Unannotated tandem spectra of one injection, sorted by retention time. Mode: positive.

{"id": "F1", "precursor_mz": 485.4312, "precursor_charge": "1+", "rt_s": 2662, "MZ": [58.9620, 100.9820, 121.0810, 184.2020, 201.1740, 201.9650, 245.0350, 255.2540, 268.9460, 284.1750, 285.1430, 338.3280, 357.4130, 357.7431, 373.3020, 373.7860, 401.3580, 401.6690, 402.0430, 425.3631, 429.3460, 467.2490], "int": [1000, 89, 85, 168, 100, 227, 90, 142, 101, 196, 125, 106, 222, 203, 278, 154, 157, 116, 186, 76, 92, 139]}

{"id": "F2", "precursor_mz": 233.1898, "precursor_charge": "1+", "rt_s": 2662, "MZ": [57.0040, 58.8901, 68.9500, 81.1000, 83.0860, 86.9380, 93.1260, 95.0350, 97.1030, 105.1420, 121.0910, 130.9930, 134.9960, 145.1760, 149.0321, 159.0930, 174.9870, 177.0570, 178.1231, 191.1591, 214.8870, 218.9800], "int": [1000, 484, 415, 349, 253, 214, 218, 330, 335, 287, 374, 248, 462, 230, 312, 321, 325, 889, 396, 388, 296, 255]}

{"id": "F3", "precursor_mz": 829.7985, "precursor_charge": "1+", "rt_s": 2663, "MZ": [135.0760, 136.0940, 151.0081, 165.1471, 167.0930, 175.1050, 177.0791, 191.0511, 205.0981, 219.0960, 299.1610, 300.1430, 301.1241, 400.4300, 401.4720, 415.4120, 431.4400, 571.5500, 572.5740], "int": [132, 34, 1000, 79, 38, 102, 250, 301, 339, 85, 44, 30, 48, 151, 172, 593, 43, 46, 35]}

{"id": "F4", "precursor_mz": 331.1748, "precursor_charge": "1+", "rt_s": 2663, "MZ": [56.9730, 70.9920, 81.0690, 91.0180, 91.9450, 94.9760, 96.9440, 98.9451, 100.9401, 107.9971, 109.0471, 116.9840, 133.1780, 149.0270, 150.0301, 160.9740, 174.9680, 176.9731, 229.0631, 241.9431, 271.0380, 313.3071], "int": [137, 89, 71, 102, 58, 69, 37, 1000, 37, 106, 44, 43, 58, 59, 52, 36, 44, 47, 52, 43, 50, 48]}

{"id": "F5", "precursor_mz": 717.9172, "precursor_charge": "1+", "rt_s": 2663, "MZ": [183.9330, 385.7220, 386.7810, 387.6600, 402.7680, 428.7390, 429.8391, 443.7511, 471.9440, 485.7331, 512.7961, 513.9420, 516.8650, 518.0260, 524.9430, 545.9270, 566.9691, 567.9340, 581.9670, 594.9750, 609.0211, 659.0731], "int": [386, 300, 515, 503, 232, 420, 987, 235, 309, 303, 219, 1000, 212, 364, 278, 279, 375, 351, 585, 306, 667, 226]}

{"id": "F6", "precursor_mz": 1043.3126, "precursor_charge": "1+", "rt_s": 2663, "MZ": [225.2211, 355.7280, 382.7180, 383.8300, 424.9450, 425.6981, 437.1930, 440.8351, 466.9810, 467.8971, 482.8981, 509.0601, 509.8850, 519.6530, 523.9180, 524.7601, 542.0911, 551.1900, 551.9210, 584.1610, 697.8990, 763.0710], "int": [152, 329, 134, 363, 122, 783, 123, 132, 135, 449, 342, 224, 329, 124, 200, 367, 139, 220, 1000, 190, 116, 161]}

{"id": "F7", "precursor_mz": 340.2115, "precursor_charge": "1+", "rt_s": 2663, "MZ": [54.9211, 56.9690, 58.9941, 81.0290, 82.9550, 100.0860, 109.0640, 109.9350, 121.1201, 123.0591, 182.1840, 193.1400, 209.2021, 210.0280, 221.2321, 227.0681, 249.2980, 267.2321, 276.7300, 277.1120, 284.1920, 326.2720], "int": [186, 1000, 239, 218, 161, 446, 208, 214, 174, 193, 338, 327, 241, 437, 256, 521, 592, 243, 249, 286, 166, 277]}

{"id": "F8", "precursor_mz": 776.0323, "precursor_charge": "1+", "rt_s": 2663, "MZ": [356.9320, 384.7670, 399.8040, 400.7120, 426.8880, 442.0240, 468.8680, 483.8871, 484.9011, 495.8720, 510.9280, 514.8970, 515.8151, 526.9130, 537.8441, 542.9401, 553.0140, 564.8301, 578.9650, 591.9860, 606.0071, 715.9800], "int": [104, 457, 123, 165, 501, 105, 530, 287, 87, 118, 1000, 545, 127, 238, 115, 547, 177, 105, 521, 200, 400, 639]}

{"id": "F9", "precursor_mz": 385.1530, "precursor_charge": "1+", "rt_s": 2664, "MZ": [73.9750, 75.0161, 91.0960, 149.0220, 150.1631, 166.9460, 168.8100, 221.1171, 223.0491, 225.0121, 226.0760, 227.0410, 228.9170, 239.0760, 240.1661, 241.0111, 243.1691, 297.1860, 299.1020, 301.0640, 315.2770, 359.0640], "int": [94, 75, 176, 244, 72, 191, 79, 152, 366, 671, 280, 1000, 124, 258, 132, 326, 74, 169, 212, 251, 70, 171]}

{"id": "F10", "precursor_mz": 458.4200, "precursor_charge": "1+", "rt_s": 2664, "MZ": [56.9511, 70.9920, 73.9550, 123.1550, 127.1240, 152.9711, 165.0520, 177.2101, 181.0111, 185.1340, 199.0700, 203.1490, 217.1790, 227.1471, 278.9640, 308.3051, 308.9910, 315.2050, 356.9850, 358.6810, 359.0340, 381.3600], "int": [106, 55, 68, 55, 1000, 178, 57, 55, 336, 92, 308, 844, 54, 53, 47, 969, 78, 75, 46, 132, 86, 52]}

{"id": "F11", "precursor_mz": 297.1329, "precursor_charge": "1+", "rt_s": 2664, "MZ": [54.9191, 56.9411, 69.0851, 72.9781, 75.0640, 81.0380, 85.0590, 92.9901, 95.0180, 97.0820, 121.0680, 123.1010, 125.0901, 139.1230, 225.1320, 226.0220, 226.9850, 228.9801, 279.0400, 280.7340, 281.0670, 282.9750], "int": [190, 322, 147, 294, 61, 242, 108, 134, 79, 126, 92, 54, 59, 116, 366, 193, 1000, 165, 73, 54, 89, 203]}

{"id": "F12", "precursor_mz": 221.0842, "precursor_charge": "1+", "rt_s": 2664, "MZ": [44.9040, 69.0280, 72.9171, 74.9970, 90.9880, 92.9601, 95.1230, 107.0750, 135.0870, 148.9731, 167.0640, 176.9571, 181.0110, 208.9461], "int": [38, 33, 189, 75, 167, 84, 32, 31, 51, 1000, 35, 67, 42, 64]}

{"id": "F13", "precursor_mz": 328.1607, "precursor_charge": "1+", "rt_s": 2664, "MZ": [56.9081, 71.0561, 73.0620, 88.1010, 89.0011, 90.9890, 98.9750, 111.0650, 171.0741, 221.0921, 225.0031, 228.9431, 233.8771, 238.0220, 239.0031, 251.9840, 282.0901, 310.2630, 328.1620], "int": [86, 47, 81, 31, 31, 112, 152, 39, 35, 880, 274, 50, 40, 43, 1000, 44, 37, 47, 729]}

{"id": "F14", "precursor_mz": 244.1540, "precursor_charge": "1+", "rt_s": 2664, "MZ": [54.9540, 56.9610, 58.0120, 68.9440, 73.0710, 83.0650, 85.0080, 85.8981, 97.1061, 111.9000, 113.9720, 130.0301, 132.0881, 135.0920, 141.9311, 148.0680, 160.0230, 162.1440, 169.9981, 188.1740, 216.1020], "int": [642, 37, 37, 40, 270, 1000, 36, 30, 32, 31, 62, 33, 53, 33, 37, 47, 120, 45, 56, 44, 172]}

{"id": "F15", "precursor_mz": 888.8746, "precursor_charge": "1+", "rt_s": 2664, "MZ": [95.0770, 121.1080, 264.2660, 392.2750, 586.4341, 589.0090, 589.7000, 591.4550, 601.6840, 603.5311, 614.7661, 632.7590, 870.9510], "int": [78, 31, 1000, 95, 45, 35, 192, 128, 74, 116, 358, 43, 81]}

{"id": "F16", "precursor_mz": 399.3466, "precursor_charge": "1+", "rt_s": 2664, "MZ": [71.0421, 88.1130, 101.0541, 102.0800, 111.0951, 129.0240, 146.9751, 149.0510, 151.1530, 165.0350, 193.1731, 199.0550, 211.1591, 239.0860, 249.2230, 267.1211, 277.0160, 295.1711, 356.6920, 358.9630, 359.3070, 372.8050], "int": [370, 1000, 272, 250, 130, 490, 291, 196, 152, 329, 153, 263, 147, 385, 846, 882, 633, 359, 632, 302, 122, 757]}

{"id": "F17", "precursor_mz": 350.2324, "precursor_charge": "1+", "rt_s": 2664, "MZ": [56.9740, 70.9770, 74.0431, 86.0490, 88.9791, 99.0350, 102.0481, 133.1400, 142.9710, 149.0620, 150.0490, 151.1460, 161.1060, 163.9451, 171.0680, 205.9520, 224.0280, 234.0981, 252.0950, 294.0640, 332.4051, 350.2290], "int": [169, 156, 244, 96, 97, 122, 116, 234, 105, 88, 108, 111, 175, 180, 467, 327, 86, 182, 587, 749, 95, 1000]}

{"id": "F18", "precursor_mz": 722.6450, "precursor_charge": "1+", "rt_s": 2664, "MZ": [67.0060, 74.0220, 95.1100, 134.9950, 146.9521, 184.1080, 202.1990, 405.2100, 525.0920, 534.4481, 552.8400, 576.6321, 581.5931, 589.6850, 598.6331, 607.5840, 669.5190, 687.8121, 704.6370], "int": [30, 1000, 41, 38, 112, 116, 32, 35, 55, 39, 30, 36, 43, 32, 73, 59, 41, 54, 44]}

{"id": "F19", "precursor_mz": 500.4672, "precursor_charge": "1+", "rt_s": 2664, "MZ": [74.0830, 75.0350, 102.1320, 158.9971, 203.0320, 204.2480, 258.1960, 260.7900, 284.2371, 285.2480, 335.3290, 358.9011, 366.7810, 381.1940, 386.9230, 411.3250, 433.7960, 483.0830], "int": [1000, 163, 81, 86, 50, 57, 30, 36, 38, 69, 30, 33, 33, 73, 35, 38, 36, 62]}

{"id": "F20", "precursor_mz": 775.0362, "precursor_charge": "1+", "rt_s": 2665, "MZ": [314.3360, 315.3181, 355.7220, 383.7150, 399.7050, 425.7310, 440.7160, 467.8661, 482.8540, 510.0690, 513.6201, 513.9780, 514.8730, 526.0480, 540.8980, 541.9280, 551.9100, 563.8150, 577.9691, 590.9580, 605.1160, 715.0590], "int": [545, 1000, 59, 147, 68, 141, 76, 159, 82, 399, 97, 114, 43, 58, 49, 166, 64, 47, 173, 83, 93, 164]}

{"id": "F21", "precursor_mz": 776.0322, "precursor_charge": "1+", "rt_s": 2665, "MZ": [355.1140, 384.6530, 386.9500, 398.8011, 443.7971, 470.8230, 472.8351, 485.8520, 511.7660, 512.7460, 513.1400, 516.6950, 517.0500, 528.9540, 544.0430, 544.8110, 559.7560, 580.8101, 593.9470, 608.0730, 612.8730, 718.0300], "int": [240, 267, 296, 257, 354, 624, 235, 419, 240, 756, 714, 660, 381, 352, 343, 916, 230, 606, 270, 834, 236, 1000]}

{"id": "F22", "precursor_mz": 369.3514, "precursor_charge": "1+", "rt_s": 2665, "MZ": [55.0131, 56.9961, 71.1050, 73.0640, 83.0770, 91.0670, 95.0391, 101.0510, 109.1391, 111.0411, 129.0720, 135.1270, 147.0161, 148.1420, 149.0620, 151.0540, 167.0210, 268.9960, 284.9920, 301.0870, 355.1240, 357.7420], "int": [53, 174, 226, 299, 69, 235, 61, 444, 48, 758, 1000, 43, 468, 45, 112, 49, 57, 96, 435, 66, 165, 233]}

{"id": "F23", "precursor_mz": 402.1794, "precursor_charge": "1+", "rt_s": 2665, "MZ": [73.0110, 91.0580, 98.9990, 100.0530, 149.0620, 150.0261, 167.0210, 168.0211, 184.9010, 221.0370, 222.0450, 224.9691, 226.0381, 227.0050, 228.0150, 239.0830, 240.0880, 294.9951, 296.0530, 299.1000, 300.1090, 314.0960], "int": [239, 168, 643, 220, 236, 212, 328, 182, 121, 406, 621, 965, 1000, 194, 124, 447, 720, 203, 924, 148, 327, 224]}

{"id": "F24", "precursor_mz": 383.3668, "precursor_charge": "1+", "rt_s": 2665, "MZ": [56.9400, 71.0610, 81.0560, 83.0080, 84.9870, 95.1010, 97.0560, 109.0631, 123.1180, 135.1310, 137.1060, 147.0661, 149.0720, 161.0221, 175.1350, 189.1241, 197.0670, 213.0510, 215.0550, 257.1811, 327.0291, 355.7820], "int": [171, 105, 125, 79, 86, 225, 104, 245, 122, 165, 96, 243, 119, 160, 82, 76, 181, 145, 61, 59, 496, 1000]}

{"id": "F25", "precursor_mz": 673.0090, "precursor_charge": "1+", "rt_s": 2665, "MZ": [352.6660, 355.1911, 367.4411, 367.9481, 380.7350, 395.7100, 396.7590, 422.9970, 424.9141, 437.5210, 437.8570, 438.7020, 464.8070, 465.2640, 467.3720, 479.6740, 481.0820, 506.8961, 522.0050, 549.0520, 567.8270, 581.1581], "int": [431, 130, 147, 175, 817, 257, 190, 862, 97, 247, 216, 105, 771, 140, 94, 245, 102, 640, 703, 1000, 118, 189]}

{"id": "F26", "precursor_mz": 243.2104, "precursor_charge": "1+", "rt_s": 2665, "MZ": [56.9240, 81.0240, 83.1000, 93.0600, 95.0650, 97.1051, 102.0571, 104.9681, 106.9880, 109.1281, 112.9761, 119.1190, 121.1021, 133.0480, 145.1651, 147.0970, 159.0710, 161.0940, 187.0641, 197.0221, 215.1840, 225.0411], "int": [959, 534, 338, 412, 851, 342, 460, 349, 449, 336, 332, 303, 517, 348, 256, 1000, 529, 560, 767, 296, 313, 277]}

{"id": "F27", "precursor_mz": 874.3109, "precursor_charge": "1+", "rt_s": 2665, "MZ": [81.0400, 85.9351, 95.0881, 121.0851, 123.0171, 184.0170, 239.1480, 263.1370, 313.9650, 314.3060, 358.1551, 521.8340, 545.9741, 551.4920, 575.5560, 576.5850, 577.1981, 577.5220, 577.9901, 601.5981, 603.5231, 701.9980], "int": [124, 35, 171, 67, 52, 50, 84, 49, 96, 1000, 35, 47, 37, 48, 504, 52, 63, 438, 47, 536, 86, 52]}

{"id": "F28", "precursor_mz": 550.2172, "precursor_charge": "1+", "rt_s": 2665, "MZ": [221.1011, 222.1080, 223.1250, 224.1051, 225.0800, 239.0960, 240.0840, 240.9980, 297.0670, 299.8580, 356.7840, 383.7700, 384.7180, 426.8290, 468.8021, 510.8930], "int": [37, 42, 50, 31, 35, 39, 71, 70, 32, 39, 278, 62, 1000, 574, 391, 137]}

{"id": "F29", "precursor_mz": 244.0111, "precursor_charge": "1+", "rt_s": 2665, "MZ": [54.9520, 56.9740, 72.9311, 80.9801, 83.1180, 95.0830, 107.0281, 112.0740, 124.1270, 140.9890, 141.9450, 149.0800, 153.0840, 160.0140, 162.0150, 169.8891, 180.1631, 184.1131, 187.8810, 209.1830, 215.9451, 226.1850], "int": [972, 51, 263, 39, 1000, 48, 49, 38, 69, 72, 53, 64, 55, 150, 44, 36, 38, 49, 36, 45, 96, 101]}

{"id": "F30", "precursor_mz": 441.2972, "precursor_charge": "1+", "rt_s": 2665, "MZ": [71.0850, 81.0861, 82.9751, 85.0040, 97.1000, 99.0751, 109.0390, 121.0670, 135.0630, 153.0561, 158.8751, 181.0681, 199.0741, 203.1000, 217.0251, 265.2770, 315.2360, 329.2581, 352.1451, 352.6680, 381.3750, 423.2961], "int": [37, 62, 63, 51, 39, 1000, 56, 37, 51, 42, 112, 45, 90, 42, 32, 85, 39, 37, 385, 43, 65, 34]}

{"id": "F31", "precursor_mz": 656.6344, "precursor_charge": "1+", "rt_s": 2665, "MZ": [71.0991, 95.0790, 97.1191, 109.1281, 146.8660, 305.1250, 355.0311, 369.4240, 383.2690, 383.6920, 438.4131, 439.6781, 451.4631, 452.0760, 487.7600, 490.7860, 515.6030, 523.4060, 533.0341, 556.8830, 557.5190, 591.5790], "int": [204, 447, 247, 292, 482, 209, 338, 953, 1000, 356, 256, 352, 347, 230, 231, 396, 229, 266, 363, 531, 209, 292]}

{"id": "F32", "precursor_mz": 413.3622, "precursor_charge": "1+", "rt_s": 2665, "MZ": [57.0000, 71.0920, 74.0500, 83.0540, 85.1000, 101.0760, 102.1150, 110.9740, 115.1130, 128.9340, 165.1000, 184.8931, 189.0421, 226.8950, 267.0430, 269.1541, 277.2850, 295.0991, 357.9600, 371.7660, 385.1501, 385.8540], "int": [264, 276, 127, 104, 390, 250, 1000, 572, 130, 217, 134, 99, 93, 94, 113, 124, 144, 135, 288, 108, 152, 192]}

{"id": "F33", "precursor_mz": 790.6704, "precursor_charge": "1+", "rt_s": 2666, "MZ": [86.0221, 133.0170, 141.9840, 184.1210, 185.0410, 186.0010, 649.6190, 731.5560], "int": [73, 33, 68, 1000, 226, 91, 47, 147]}

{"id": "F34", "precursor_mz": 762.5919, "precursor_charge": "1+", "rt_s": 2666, "MZ": [86.0911, 184.0510, 185.1540, 186.0630], "int": [53, 1000, 225, 102]}

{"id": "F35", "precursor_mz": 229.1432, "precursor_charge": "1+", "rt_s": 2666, "MZ": [54.9300, 56.9801, 66.9560, 68.9901, 71.0141, 73.0470, 81.0630, 83.0590, 88.0630, 95.0520, 97.0380, 99.0220, 105.0551, 107.9800, 113.9800, 114.9771, 119.0520, 123.0650, 145.0371, 150.9941, 159.0390, 211.1060], "int": [536, 312, 129, 1000, 142, 181, 170, 313, 398, 422, 173, 123, 263, 366, 316, 298, 162, 168, 123, 324, 204, 132]}

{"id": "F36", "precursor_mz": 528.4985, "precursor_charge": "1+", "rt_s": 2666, "MZ": [85.0750, 86.0060, 102.1081, 103.1391, 104.0780, 184.0480, 403.3631, 511.3621], "int": [96, 41, 1000, 192, 414, 543, 34, 112]}

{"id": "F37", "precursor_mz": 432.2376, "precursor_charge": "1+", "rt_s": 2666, "MZ": [68.9780, 74.0250, 80.9230, 85.0710, 102.0841, 111.1221, 119.1141, 129.0541, 133.1261, 134.9921, 147.0360, 168.0091, 361.2660, 397.1731], "int": [34, 44, 31, 36, 34, 33, 1000, 38, 33, 353, 36, 38, 53, 38]}

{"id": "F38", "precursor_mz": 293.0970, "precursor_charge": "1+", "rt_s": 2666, "MZ": [56.9260, 59.0251, 71.0250, 83.0271, 85.0120, 95.0610, 101.0141, 106.9811, 111.0841, 120.8970, 122.9980, 135.0320, 148.9460, 159.1190, 176.9430, 197.0370, 205.1500, 209.1631, 233.1790, 237.1300, 251.1220, 275.0350], "int": [122, 75, 90, 54, 58, 69, 699, 55, 58, 61, 1000, 56, 241, 51, 64, 174, 61, 75, 75, 81, 70, 68]}

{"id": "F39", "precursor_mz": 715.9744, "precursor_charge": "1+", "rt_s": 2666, "MZ": [356.9631, 384.8340, 398.9070, 399.7350, 400.7890, 425.7500, 426.7371, 441.7400, 467.9241, 468.8370, 472.6510, 483.9130, 510.8770, 514.7940, 521.8360, 542.8320, 549.7460, 563.9901, 564.7940, 578.9490, 591.9390, 605.9810], "int": [167, 970, 90, 371, 201, 139, 889, 425, 98, 854, 94, 411, 1000, 562, 159, 369, 104, 133, 324, 720, 261, 348]}

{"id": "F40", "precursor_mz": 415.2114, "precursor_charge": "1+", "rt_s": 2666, "MZ": [71.0941, 72.9290, 74.0410, 85.0150, 98.9881, 102.1120, 119.1300, 120.0830, 129.0080, 201.9550, 216.0940, 255.2681, 285.0901, 344.8220, 345.9270], "int": [62, 42, 50, 31, 40, 63, 1000, 547, 64, 33, 45, 43, 31, 43, 152]}

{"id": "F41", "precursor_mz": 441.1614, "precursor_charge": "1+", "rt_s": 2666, "MZ": [68.9900, 98.9721, 109.1320, 158.9500, 181.1900, 352.1220, 356.8311, 370.9130, 381.2111, 398.8360, 399.2110], "int": [37, 1000, 61, 56, 58, 268, 266, 67, 84, 78, 30]}

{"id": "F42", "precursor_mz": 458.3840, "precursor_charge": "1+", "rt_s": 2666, "MZ": [56.9561, 70.9690, 74.0930, 85.0720, 88.1080, 89.0630, 102.0941, 109.1110, 127.1210, 139.0520, 143.1241, 152.9950, 181.0210, 185.0230, 199.0110, 202.1541, 203.1521, 308.2610, 311.1001, 358.8300, 402.2931, 422.5120], "int": [106, 154, 141, 116, 674, 117, 116, 212, 1000, 112, 101, 184, 234, 167, 157, 90, 728, 991, 128, 130, 115, 118]}

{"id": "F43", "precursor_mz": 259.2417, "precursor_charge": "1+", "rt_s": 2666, "MZ": [56.9991, 68.9991, 70.9780, 83.0001, 94.9651, 100.9921, 105.1110, 107.1190, 109.1230, 111.0080, 119.0730, 123.0160, 129.0130, 133.0900, 135.1790, 147.1790, 149.0300, 160.9881, 175.1790, 189.1340, 203.1200, 217.1240], "int": [501, 505, 294, 374, 732, 319, 290, 297, 434, 449, 511, 1000, 338, 938, 299, 933, 296, 495, 522, 416, 524, 591]}

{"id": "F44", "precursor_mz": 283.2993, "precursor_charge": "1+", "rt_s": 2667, "MZ": [54.9571, 88.0731, 142.0121], "int": [105, 368, 1000]}

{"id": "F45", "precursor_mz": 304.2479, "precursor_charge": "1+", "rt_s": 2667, "MZ": [69.0291, 70.9720, 74.0471, 81.0430, 83.0810, 88.0000, 88.9620, 97.0340, 99.0090, 99.9650, 109.0400, 110.8410, 113.1360, 116.0181, 123.0781, 142.1140, 199.1301, 214.8710, 215.1850, 262.1230, 285.8280, 287.3061], "int": [1000, 90, 75, 180, 82, 163, 62, 62, 423, 66, 55, 54, 359, 54, 57, 63, 105, 72, 99, 66, 60, 81]}

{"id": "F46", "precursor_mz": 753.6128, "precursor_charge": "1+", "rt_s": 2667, "MZ": [86.1161, 184.0520, 185.0390, 186.1350, 570.5480], "int": [41, 1000, 252, 108, 44]}

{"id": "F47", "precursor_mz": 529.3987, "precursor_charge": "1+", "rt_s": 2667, "MZ": [84.9430, 86.0610, 102.0721, 103.1121, 104.1230, 184.1340, 258.0880, 452.4660, 511.5190, 512.3320], "int": [54, 41, 895, 195, 607, 1000, 44, 31, 140, 30]}

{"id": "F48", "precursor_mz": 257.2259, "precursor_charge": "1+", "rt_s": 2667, "MZ": [54.9330, 56.9201, 68.9620, 71.0351, 81.1120, 83.1170, 91.0440, 95.0321, 97.0441, 108.0901, 109.0020, 121.0410, 133.0550, 135.1710, 142.1180, 147.1000, 149.1351, 160.9740, 173.0300, 175.0830, 183.0060, 211.0941], "int": [287, 1000, 337, 482, 373, 268, 307, 625, 352, 358, 280, 312, 402, 391, 270, 398, 271, 415, 269, 592, 257, 358]}

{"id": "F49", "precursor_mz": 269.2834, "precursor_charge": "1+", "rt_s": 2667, "MZ": [54.9561, 57.0511, 68.9631, 71.0830, 81.1130, 83.0660, 97.1100, 98.9790, 109.1130, 111.1470, 121.0781, 125.1271, 149.1591, 195.0621, 213.1281], "int": [370, 160, 88, 45, 68, 102, 54, 1000, 32, 58, 32, 36, 43, 57, 41]}

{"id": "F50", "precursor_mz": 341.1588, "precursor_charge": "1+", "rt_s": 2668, "MZ": [54.9350, 56.9541, 71.0060, 73.0100, 80.9761, 82.9680, 91.0390, 95.0620, 98.9420, 108.9741, 111.0620, 123.0360, 177.0961, 285.2931, 299.0680, 323.2131, 325.0161], "int": [196, 131, 79, 982, 55, 33, 825, 69, 1000, 35, 41, 50, 35, 36, 53, 58, 344]}

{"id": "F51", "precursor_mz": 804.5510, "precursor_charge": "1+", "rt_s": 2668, "MZ": [83.0040, 86.1021, 133.1310, 147.0251, 183.9140, 213.2690, 296.8721, 313.3340, 463.1070, 489.2881, 551.2340, 552.0070, 556.1360, 599.5330, 607.6740, 621.5570, 622.2961, 663.4581, 745.5131], "int": [50, 165, 52, 192, 220, 30, 33, 60, 36, 56, 48, 30, 31, 164, 37, 1000, 42, 64, 366]}

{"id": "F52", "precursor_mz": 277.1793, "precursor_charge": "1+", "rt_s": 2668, "MZ": [57.0120, 59.8891, 100.9861, 134.9720, 156.9010, 158.0531, 159.0260, 164.1021, 165.9681, 172.1101, 174.9940, 180.0850, 190.0340, 218.1230, 220.2691, 221.9250, 222.2290, 232.2271, 235.1421, 236.1531, 250.2510, 261.1771], "int": [951, 263, 187, 161, 206, 250, 208, 200, 343, 175, 169, 270, 165, 221, 177, 452, 226, 214, 421, 1000, 200, 209]}

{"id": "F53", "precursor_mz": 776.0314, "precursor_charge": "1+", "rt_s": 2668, "MZ": [357.9491, 387.7540, 428.7990, 429.7720, 466.8841, 471.6620, 497.8311, 498.9190, 512.8721, 514.0190, 516.6271, 517.8470, 527.8030, 529.8500, 538.6740, 540.9610, 545.9310, 566.8010, 582.1170, 594.9661, 608.9410, 719.1610], "int": [267, 442, 320, 581, 331, 393, 468, 348, 892, 967, 420, 921, 413, 481, 320, 414, 1000, 462, 476, 470, 753, 582]}

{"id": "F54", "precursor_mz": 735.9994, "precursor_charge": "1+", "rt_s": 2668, "MZ": [73.9640, 83.0430, 101.0770, 102.1350, 383.9460, 398.6591, 426.9151, 442.9400, 467.8191, 468.8831, 509.8200, 510.2320, 513.8790, 536.9391, 542.7950, 551.9410, 583.7740, 618.9570, 620.9230, 657.9620, 699.7560, 718.8740], "int": [436, 375, 353, 879, 337, 387, 384, 434, 840, 818, 765, 314, 526, 612, 348, 959, 524, 349, 725, 1000, 586, 339]}

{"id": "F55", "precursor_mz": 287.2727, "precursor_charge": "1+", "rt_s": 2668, "MZ": [54.9481, 56.9370, 69.0611, 70.9870, 81.0740, 83.0481, 95.1150, 97.0790, 99.0061, 105.0941, 107.1130, 111.0790, 119.0170, 121.0610, 123.0900, 133.0480, 135.1261, 147.1110, 149.0420, 161.0631, 174.9680, 269.1880], "int": [311, 291, 685, 245, 499, 319, 522, 208, 1000, 239, 220, 671, 199, 381, 399, 496, 524, 359, 320, 375, 432, 250]}

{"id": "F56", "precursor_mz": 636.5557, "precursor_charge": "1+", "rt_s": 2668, "MZ": [264.2860, 337.1650, 339.2950, 356.7420, 384.8030, 400.7070, 412.7010, 415.6551, 428.8600, 441.8730, 443.1030, 454.7570, 469.7270, 470.9010, 484.7480, 498.8760, 511.8210, 512.9611, 527.9840, 555.0120, 601.5521, 636.5491], "int": [609, 723, 718, 535, 446, 898, 559, 340, 708, 369, 358, 272, 266, 676, 579, 422, 581, 1000, 271, 547, 806, 905]}

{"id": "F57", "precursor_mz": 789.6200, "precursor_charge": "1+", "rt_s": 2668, "MZ": [86.0841, 184.0551, 185.0780, 186.0450], "int": [38, 1000, 167, 49]}

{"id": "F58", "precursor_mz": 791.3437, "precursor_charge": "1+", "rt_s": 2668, "MZ": [74.1050, 121.1490, 142.0960, 147.0130, 184.0721, 231.1691, 314.2220, 315.2660, 493.4221, 510.9510, 551.4720, 584.1330, 604.0330, 609.3051, 651.5600, 775.4140], "int": [34, 46, 75, 31, 1000, 30, 410, 504, 49, 36, 46, 34, 35, 49, 53, 204]}

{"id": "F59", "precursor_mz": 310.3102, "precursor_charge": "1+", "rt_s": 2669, "MZ": [55.0080, 56.9910, 59.0120, 59.9821, 69.0380, 83.0640, 88.0030, 95.0881, 97.0871, 101.1080, 108.9600, 111.0901, 121.1330, 122.9191, 125.1410, 148.8711, 181.2131, 250.1920, 265.0390, 275.2000, 292.1600, 293.1300], "int": [80, 214, 523, 153, 203, 93, 69, 113, 188, 1000, 101, 127, 117, 82, 90, 89, 79, 121, 94, 143, 81, 80]}

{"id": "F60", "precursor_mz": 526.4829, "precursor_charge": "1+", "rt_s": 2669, "MZ": [71.0760, 80.8690, 88.9840, 101.9891, 123.1440, 133.0831, 184.0830, 202.1020, 284.2171, 325.7191, 327.3780, 334.6540, 372.9600, 375.6660, 400.4740, 400.8560, 406.1660, 442.8660, 456.2220, 473.5410, 476.2210, 476.7270], "int": [277, 253, 472, 732, 451, 567, 664, 642, 251, 458, 364, 222, 403, 1000, 521, 340, 267, 198, 377, 311, 584, 218]}

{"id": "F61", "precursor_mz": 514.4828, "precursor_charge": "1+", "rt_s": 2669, "MZ": [88.0380, 89.0390, 100.0480, 102.0281, 121.0141, 143.0610, 201.8770, 215.0550, 335.1091, 357.4041, 357.9401, 384.6931, 385.6931, 400.1690, 403.0490, 459.0981, 479.0150, 491.8361, 497.2331], "int": [1000, 226, 51, 49, 40, 39, 33, 30, 40, 53, 114, 46, 109, 33, 61, 69, 40, 30, 52]}

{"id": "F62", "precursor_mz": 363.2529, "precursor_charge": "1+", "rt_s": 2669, "MZ": [56.8921, 81.0831, 89.1230, 95.0761, 99.0800, 102.1311, 109.0810, 123.0291, 133.1490, 135.0381, 148.9621, 153.1651, 171.2061, 179.1791, 183.9850, 195.2440, 202.0600, 250.9920, 327.2071, 334.8651, 335.2161, 345.4231], "int": [581, 81, 66, 82, 41, 221, 85, 94, 60, 46, 1000, 33, 34, 54, 88, 58, 104, 171, 34, 38, 98, 34]}

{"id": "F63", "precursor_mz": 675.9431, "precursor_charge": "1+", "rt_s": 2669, "MZ": [95.1091, 109.1081, 135.1240, 147.1400, 149.0940, 161.1001, 243.1951, 257.2640, 259.2520, 287.2460, 355.7461, 382.7500, 383.8440, 399.8540, 425.8270, 440.8200, 467.8320, 482.8820, 509.9270, 524.9420, 552.0731, 583.9880], "int": [125, 182, 239, 319, 161, 411, 216, 130, 145, 177, 287, 135, 748, 188, 676, 284, 756, 300, 777, 492, 1000, 170]}

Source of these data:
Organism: Homo sapiens
MS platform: Orbitrap Eclipse
Study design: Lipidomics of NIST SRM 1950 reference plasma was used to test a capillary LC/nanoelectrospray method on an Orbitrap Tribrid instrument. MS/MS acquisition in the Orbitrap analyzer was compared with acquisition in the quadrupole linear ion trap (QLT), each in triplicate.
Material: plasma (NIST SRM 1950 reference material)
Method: MS/MS in quadrupole linear ion trap
Data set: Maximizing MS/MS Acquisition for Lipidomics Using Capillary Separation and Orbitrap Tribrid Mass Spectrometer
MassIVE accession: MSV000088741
